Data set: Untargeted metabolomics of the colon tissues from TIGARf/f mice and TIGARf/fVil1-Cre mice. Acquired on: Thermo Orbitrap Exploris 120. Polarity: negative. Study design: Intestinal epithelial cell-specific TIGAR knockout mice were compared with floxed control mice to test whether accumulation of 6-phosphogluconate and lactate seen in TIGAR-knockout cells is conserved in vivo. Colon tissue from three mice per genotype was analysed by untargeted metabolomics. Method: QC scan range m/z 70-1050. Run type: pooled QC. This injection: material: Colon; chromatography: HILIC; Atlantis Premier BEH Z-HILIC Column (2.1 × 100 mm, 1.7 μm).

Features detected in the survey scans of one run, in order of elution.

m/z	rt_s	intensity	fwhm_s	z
602.0050	320	2.9e4	4	-
769.0604	320	2.7e4	3	-
157.0394	320	2.6e4	25	-
335.0085	320	1.3e5	5	-
301.0652	320	1.1e5	2	-
417.0114	320	7.6e4	5	-
499.0137	320	6.7e4	5	-
687.0572	320	5.8e4	3	-
307.9889	320	3.7e4	5	-
361.0025	320	2.8e4	3	-
599.0366	320	2.6e4	3	-
345.0285	321	1.4e5	3	-
430.0072	321	8.5e4	3	-
323.0471	321	7.1e4	2	-
766.0112	321	4.3e4	2	-
684.0074	321	4.2e4	5	-
509.0375	321	4.0e4	2	-
307.1147	321	3.5e4	4	-
512.0128	321	3.1e4	5	-
596.9884	321	3.0e4	2	-
115.0037	321	1.3e5	7	-
427.0330	321	4.6e4	2	-
331.0135	322	1.1e5	4	-
211.9708	322	6.1e4	5	-
251.9891	322	4.9e4	4	-
346.9869	322	2.9e4	2	-
378.0262	322	2.9e4	6	-
154.0121	322	2.1e5	4	-
318.0183	322	2.0e5	6	-
287.0496	322	6.3e4	3	-
415.9919	322	5.6e4	3	-
309.0315	322	5.1e4	3	-
624.0359	322	3.6e4	4	-
413.0163	322	3.5e4	3	-
495.0197	322	3.1e4	4	-
476.0061	322	3.0e4	6	-
296.0237	322	3.0e4	4	-
282.2520	322	2.5e4	22	-
457.9799	322	2.4e4	6	-
400.0209	323	1.3e5	6	1
238.9896	323	1.3e5	6	-
482.0240	323	1.1e5	7	1
320.9928	323	1.0e5	6	-
402.9965	323	7.1e4	8	-
646.0303	323	6.9e4	6	-
649.0079	323	5.3e4	20	-
214.0207	323	4.7e4	7	-
662.0034	323	3.7e4	6	-
293.9740	323	3.7e4	4	-
312.0013	323	3.6e4	5	-
497.9968	323	3.5e4	5	-
375.9762	323	3.4e4	7	-
558.0094	323	3.2e4	5	-
193.0353	323	3.0e4	9	-
642.9877	323	2.4e4	3	-
564.0274	323	9.2e4	6	1
569.9790	323	4.4e4	11	-
579.9997	323	4.2e4	5	-
460.0295	323	3.2e4	7	-
146.9582	323	2.9e4	4	-
640.0120	323	2.9e4	7	-
542.0329	323	2.9e4	10	-
539.9831	323	2.5e4	4	-
833.9980	323	2.5e4	7	-
116.9724	324	1.5e5	4	-
767.9675	324	3.7e4	6	-
487.9764	324	2.6e4	20	-
688.9430	324	2.5e4	12	-
587.9884	324	2.4e4	8	-
567.0042	324	7.1e4	12	-
485.0001	324	6.5e4	11	-
669.9918	324	5.6e4	7	-
751.9950	324	5.0e4	7	-
247.9710	324	3.7e4	8	-
770.9441	324	2.4e4	10	-
522.0157	324	2.4e4	5	-
228.9690	324	2.3e4	11	-
405.9728	324	2.5e4	10	-
319.0217	324	2.3e4	5	-
174.9924	325	6.3e4	39	-
675.9436	325	4.1e4	11	-
685.9655	325	3.0e4	8	-
239.0771	325	2.5e4	91	-
651.9814	325	4.7e4	12	-
465.9859	325	3.8e4	21	-
124.0016	325	2.4e4	13	-
733.9844	325	2.2e4	16	-
146.9732	326	3.4e4	4	-
224.0231	326	2.7e4	3	-
606.9391	326	2.3e4	3	-
411.9907	326	2.2e4	3	-
145.0507	327	5.3e4	10	-
223.0373	327	3.9e4	4	-
383.9831	327	2.9e4	20	-
164.0717	327	2.2e4	39	-
188.0564	327	1.1e5	2	-
112.0153	327	3.4e4	18	-
474.9777	327	2.8e4	18	-
447.9586	327	2.7e4	8	-
653.9521	327	2.2e4	6	-
128.0353	328	2.0e5	13	-
116.9725	328	1.8e5	7	-
656.9965	328	1.4e5	19	-
529.0376	328	5.5e4	20	-
301.9806	328	3.4e4	21	-
638.9832	328	2.7e4	20	-
672.9709	328	8.3e4	21	-
280.9784	328	7.3e4	20	-
593.9418	328	3.4e4	21	-
614.9856	328	2.8e4	16	-
666.9525	328	2.8e4	20	-
334.1256	328	2.7e4	4	-
830.9552	328	2.6e4	9	-
708.9374	328	2.3e4	4	-
160.0615	329	7.3e4	3	-
182.0434	329	5.6e4	2	-
142.0510	329	3.8e4	20	-
264.0465	329	3.6e4	2	-
307.9976	329	1.3e5	21	-
130.0509	329	5.9e4	2	-
114.0196	329	5.7e4	3	-
836.9741	329	3.1e4	10	-
143.0211	329	2.8e4	30	-
796.9580	329	2.4e4	7	-
532.0118	329	2.3e4	17	-
662.9449	329	2.3e4	9	-
225.9944	330	1.4e5	21	-
381.0088	330	8.1e4	20	-
388.0290	330	4.8e4	23	-
91.0301	330	2.6e4	8	-
132.8678	330	2.5e4	9	-
119.9470	330	1.7e5	22	-
472.0033	330	9.2e4	22	-
509.0212	330	7.2e4	21	-
547.9889	330	3.5e4	8	-
657.9999	330	2.9e4	8	-
283.9531	330	2.7e4	19	-
359.9532	330	2.4e4	19	-
633.0351	331	1.1e5	21	-
345.0149	331	1.0e5	21	-
362.9810	331	7.1e4	20	-
382.0999	331	3.9e4	3	-
365.9555	331	3.0e4	20	-
331.9589	331	2.8e4	10	-
359.0140	331	2.3e4	14	-
236.9711	331	2.2e4	42	-
754.9732	331	6.9e4	11	-
364.9779	331	3.0e4	20	-
896.9853	331	2.6e4	8	-
356.9939	332	1.6e5	3	-
274.9915	332	1.2e5	2	-
438.9977	332	9.4e4	2	-
359.9683	332	5.6e4	2	-
603.0024	332	4.5e4	2	-
685.0039	332	3.4e4	2	-
253.0095	332	3.2e4	2	-
139.0013	332	2.8e4	2	-
92.9280	332	2.5e4	32	-
110.0248	332	2.2e4	14	-
99.0087	332	1.9e5	3	-
78.9590	332	1.8e5	5	-
221.0043	332	6.6e4	2	-
255.9839	332	6.3e4	3	-
521.0019	332	5.9e4	2	-
441.9720	332	4.0e4	2	-
523.9750	332	4.0e4	3	-
303.0075	332	3.6e4	2	-
201.9969	332	3.0e4	2	-
258.0383	333	3.0e4	2	-
473.0066	333	1.0e5	3	1
453.9990	333	4.8e4	3	-
488.9800	333	3.6e4	1	-
644.0287	333	3.0e4	2	-
314.9300	333	2.3e4	10	-
369.0211	334	2.0e5	3	1
732.0414	334	1.6e5	2	1
650.0379	334	1.3e5	2	-
710.0586	334	1.1e5	2	-
814.0442	334	1.0e5	2	-
451.0249	334	1.0e5	3	-
101.0244	334	1.0e5	3	-
555.0103	334	9.3e4	3	1
558.0645	334	8.9e4	2	-
282.0382	334	6.4e4	3	-
713.0333	334	6.0e4	2	-
896.0468	334	5.1e4	3	-
637.0127	334	5.0e4	3	-
145.0142	334	4.9e4	2	-
719.0147	334	4.8e4	3	-
432.0167	334	4.7e4	2	-
168.9818	334	3.6e4	14	-
557.9845	334	3.5e4	4	-
748.0152	334	3.0e4	2	-
735.0169	334	2.7e4	2	-
475.9810	334	2.5e4	2	-
427.0178	334	6.5e4	20	-
328.9842	334	5.2e4	22	-
696.9888	334	3.3e4	15	-
146.9582	334	2.7e4	8	-
96.9696	334	1.6e5	4	-
218.0063	334	9.0e4	55	-
463.0117	335	9.8e4	21	-
300.0489	335	1.1e5	3	-
566.6243	335	5.2e4	10	-
799.0087	335	3.8e4	10	-
836.9769	335	3.7e4	7	-
511.9957	335	3.4e4	18	-
246.9812	335	3.3e4	21	-
735.9563	335	2.5e4	8	-
366.0331	335	2.4e4	15	-
545.0147	336	6.8e4	20	-
627.0174	336	6.5e4	19	-
87.0451	336	5.7e4	3	-
450.0087	336	4.9e4	9	-
611.0406	336	3.7e4	18	-
368.0057	336	3.2e4	10	-
634.0386	336	3.1e4	10	-
715.0377	336	3.0e4	15	-
662.9450	336	2.4e4	7	-
410.9868	336	1.2e5	20	-
131.0350	336	1.2e5	2	-
732.9819	336	7.1e4	9	-
219.9775	336	6.8e4	21	-
635.0026	336	5.9e4	9	-
470.0323	336	3.4e4	19	-
712.9624	336	2.7e4	8	-
91.0300	336	2.7e4	3	-
770.9461	336	2.5e4	6	-
551.0321	337	1.9e5	21	1
636.0085	337	6.4e4	21	-
659.9710	337	6.0e4	18	-
263.0125	337	5.9e4	22	-
552.9990	337	5.0e4	9	-
741.9736	337	4.3e4	7	-
124.0074	337	4.1e4	4	-
448.0363	337	3.4e4	16	-
718.0094	337	3.3e4	8	-
284.0304	337	3.0e4	17	-
390.0001	337	1.4e5	21	-
239.9618	337	1.1e5	2	-
365.0310	337	9.9e4	21	-
738.9995	337	8.9e4	9	1
821.0022	337	4.6e4	18	-
198.9755	337	4.0e4	21	-
556.9811	337	3.4e4	6	-
495.9647	337	3.4e4	9	-
282.9755	337	3.1e4	19	-
508.9641	337	3.0e4	21	-
136.0074	337	2.9e4	2	-
146.9581	337	2.7e4	3	-
653.9532	337	2.6e4	9	-
903.0051	337	2.6e4	8	-
121.0349	337	2.3e4	20	-
96.9696	338	1.4e5	3	-
590.9671	338	5.8e4	21	-
577.9678	338	5.4e4	9	-
356.9785	338	4.6e4	19	-
229.0119	338	4.1e4	3	-
591.0245	338	3.7e4	16	-
748.9555	338	2.8e4	10	-
429.9924	338	2.4e4	18	-
469.0289	338	2.1e5	22	-
574.9935	338	1.3e5	20	1
72.9931	338	7.4e4	104	-
814.9835	338	4.4e4	19	-
310.9721	338	2.8e4	6	-
129.0194	339	9.6e4	8	-
554.0063	339	9.4e4	21	-
492.9901	339	8.2e4	20	-
118.9695	339	6.9e4	23	-
629.9913	339	3.6e4	14	-
220.9959	339	3.3e4	27	-
204.0000	339	3.3e4	21	-
286.0030	339	3.1e4	19	-
757.9469	339	3.1e4	20	-
274.9761	339	2.6e4	25	-
283.0285	339	1.3e5	22	-
447.0343	339	1.2e5	21	-
147.0299	339	1.2e5	5	-
347.9895	339	2.7e4	10	-
116.9725	340	1.8e5	12	-
74.0247	340	1.2e5	139	-
413.9613	340	3.4e4	20	-
524.9946	340	3.1e4	21	-
250.9758	340	2.8e4	6	-
126.9050	340	1.9e5	6	-
650.9791	341	8.0e4	9	-
135.0299	341	6.7e4	8	-
608.9928	341	6.3e4	3	-
717.0053	341	5.8e4	9	-
526.9889	341	5.4e4	6	-
300.9861	341	3.2e4	2	-
693.9684	341	3.2e4	3	-
404.9705	341	2.4e4	3	-
511.0194	341	1.8e5	3	1
328.0051	341	1.5e5	2	-
429.0154	341	1.5e5	3	-
593.0228	341	1.3e5	3	-
513.9935	341	9.2e4	3	-
675.0247	341	9.0e4	3	-
431.9898	341	6.2e4	2	-
595.9965	341	6.1e4	3	-
757.0266	341	5.7e4	2	-
347.0122	341	5.5e4	3	-
509.0441	341	5.4e4	2	-
568.9764	341	5.4e4	4	-
444.9855	341	5.0e4	6	-
256.9807	341	4.5e4	2	-
690.9961	341	4.4e4	2	-
839.0294	341	4.0e4	2	-
486.9739	341	3.8e4	2	-
677.9984	341	3.6e4	2	-
772.9983	341	3.2e4	2	-
611.9653	341	2.7e4	9	-
881.0124	341	2.6e4	8	-
199.1703	341	2.3e4	33	-
160.9621	341	2.2e4	7	-
529.9648	342	2.9e4	3	-
730.9285	342	3.4e4	9	-
566.9232	342	2.8e4	2	-
447.9631	342	2.4e4	6	-
428.0261	343	7.6e4	3	-
487.0996	343	6.4e4	3	-
535.0369	343	5.6e4	2	-
504.9237	343	2.8e4	4	-
570.9566	343	2.7e4	2	-
569.1032	343	2.6e4	3	-
200.9545	343	2.1e5	9	-
229.0118	343	7.4e4	4	-
380.8508	344	6.6e4	3	-
276.9408	344	5.9e4	5	-
178.9601	344	5.7e4	6	-
305.8775	344	5.6e4	5	-
161.9136	344	4.7e4	7	-
196.8948	344	3.6e4	2	-
443.8466	344	3.6e4	4	-
402.8328	344	3.5e4	3	-
383.9087	344	2.9e4	6	-
336.8770	344	2.7e4	4	-
154.0623	344	2.6e4	48	-
365.9640	344	2.3e4	5	-
424.8981	344	1.9e5	5	-
178.9726	344	1.5e5	4	-
272.8831	344	1.5e5	23	-
198.9179	344	1.2e5	3	-
318.8768	344	1.1e5	3	-
484.8367	344	1.0e5	3	-
336.8879	344	1.0e5	3	-
456.8467	344	9.7e4	3	-
174.9469	344	8.2e4	4	-
635.1220	344	8.1e4	2	-
216.9284	344	8.0e4	4	-
345.8694	344	7.9e4	5	-
358.8688	344	7.6e4	4	-
500.8109	344	7.5e4	3	-
566.8385	344	6.9e4	3	-
88.9880	344	6.8e4	4	-
340.8581	344	6.6e4	3	-
362.8401	344	6.0e4	3	-
478.8290	344	5.7e4	3	-
176.9359	344	5.4e4	3	-
342.9656	344	5.3e4	5	-
733.0990	344	5.2e4	2	-
402.9035	344	5.2e4	4	-
576.8052	344	4.9e4	2	-
427.8726	344	4.5e4	5	-
322.0448	344	4.4e4	2	-
522.7914	344	4.4e4	2	-
440.8728	344	3.9e4	4	-
598.7857	344	3.7e4	2	-
544.7732	344	3.6e4	3	-
755.0801	344	3.5e4	2	-
320.9009	344	3.3e4	3	-
154.9282	344	3.0e4	3	-
194.9465	344	3.0e4	2	-
300.8661	344	3.0e4	2	-
117.0207	344	2.9e4	6	-
642.7482	344	2.8e4	2	-
418.8803	344	2.8e4	4	-
696.7628	344	2.7e4	2	-
278.8584	344	2.7e4	3	-
220.8997	344	2.6e4	3	-
582.8868	344	2.5e4	4	-
115.9207	344	2.3e4	14	-
516.7818	344	2.2e4	2	-
342.8948	345	1.8e5	5	-
238.9103	345	1.2e5	3	-
181.9471	345	1.1e5	5	-
285.9322	345	9.9e4	9	-
588.9049	345	6.7e4	5	-
298.9315	345	5.2e4	6	-
302.9029	345	4.5e4	4	-
380.9341	345	4.3e4	6	-
522.8754	345	4.1e4	4	-
358.9430	345	4.0e4	5	-
462.8550	345	3.8e4	4	-
509.8761	345	3.6e4	4	-
280.9209	345	3.5e4	3	-
421.8642	345	3.2e4	2	-
318.8510	345	3.1e4	4	-
